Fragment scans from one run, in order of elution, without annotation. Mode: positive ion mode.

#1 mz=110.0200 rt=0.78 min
peak_list = {87.0041: 100, 69.9344: 12, 77.9989: 11, 96.0092: 9, 72.9373: 7, 88.0044: 3, 90.9477: 2, 86.0065: 2}

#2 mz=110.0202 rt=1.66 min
peak_list = {87.0042: 100, 77.9989: 13, 69.9343: 7, 88.0044: 7, 72.9374: 7, 96.0093: 5, 105.0033: 5, 90.9477: 2}

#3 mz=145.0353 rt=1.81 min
peak_list = {122.0193: 100, 84.9598: 17, 121.9661: 11, 97.0078: 7, 126.9558: 5}

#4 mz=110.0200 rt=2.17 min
peak_list = {87.0041: 100, 77.9988: 18, 88.0043: 10, 72.9375: 9, 69.9343: 8, 96.0094: 3, 90.9479: 3, 67.0546: 3, 97.0094: 2}

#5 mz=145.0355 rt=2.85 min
peak_list = {122.0193: 100, 84.9599: 12, 121.9661: 10, 97.0076: 7, 104.0088: 3, 78.9972: 2, 126.9555: 2}

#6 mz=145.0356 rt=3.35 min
peak_list = {122.0193: 100, 121.9663: 15, 84.9599: 10, 97.0077: 7, 104.0086: 3, 145.0354: 2}

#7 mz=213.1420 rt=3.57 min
peak_list = {213.1418: 100, 145.0428: 35, 129.0478: 27, 195.1308: 24, 197.1106: 14, 179.0999: 8, 209.0690: 2, 119.0223: 2, 100.8928: 2, 55.9349: 2}

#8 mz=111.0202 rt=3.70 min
peak_list = {87.0041: 100, 88.0044: 79, 70.9422: 59, 70.9582: 37, 97.0096: 30, 88.9524: 23, 69.9343: 22, 89.0022: 17, 77.9988: 15, 88.9685: 10}

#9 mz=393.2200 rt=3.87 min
peak_list = {393.2252: 100, 375.2144: 27, 342.0945: 5, 332.7275: 4, 118.1445: 4, 201.0168: 4, 312.2829: 3, 129.1734: 3}

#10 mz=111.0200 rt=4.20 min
peak_list = {88.0044: 100, 87.0041: 62, 97.0096: 46, 70.9582: 36, 70.9421: 34, 69.9343: 23, 89.0020: 19, 88.9526: 14, 88.9685: 12, 98.0071: 10}

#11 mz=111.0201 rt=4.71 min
peak_list = {88.0043: 100, 87.0042: 56, 70.9582: 40, 97.0096: 39, 70.9421: 29, 69.9343: 21, 89.0019: 21, 88.9685: 12, 98.0072: 12, 88.9524: 9}

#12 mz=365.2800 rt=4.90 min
peak_list = {365.2773: 100, 126.0524: 55, 262.2137: 54, 307.2716: 53, 138.0548: 49, 240.2325: 29, 168.0663: 10, 250.7702: 7, 326.3657: 7, 281.8648: 6}

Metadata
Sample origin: Mus musculus
Acquired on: Q Exactive
Study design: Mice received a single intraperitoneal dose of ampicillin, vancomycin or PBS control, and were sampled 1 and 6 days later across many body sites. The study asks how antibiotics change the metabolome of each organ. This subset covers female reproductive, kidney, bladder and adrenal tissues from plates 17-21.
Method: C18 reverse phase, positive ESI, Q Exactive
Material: kidney
Sex: female
Extract: methanol-water (1:1)
Project: ABX 3D Mouse Plates 17-21
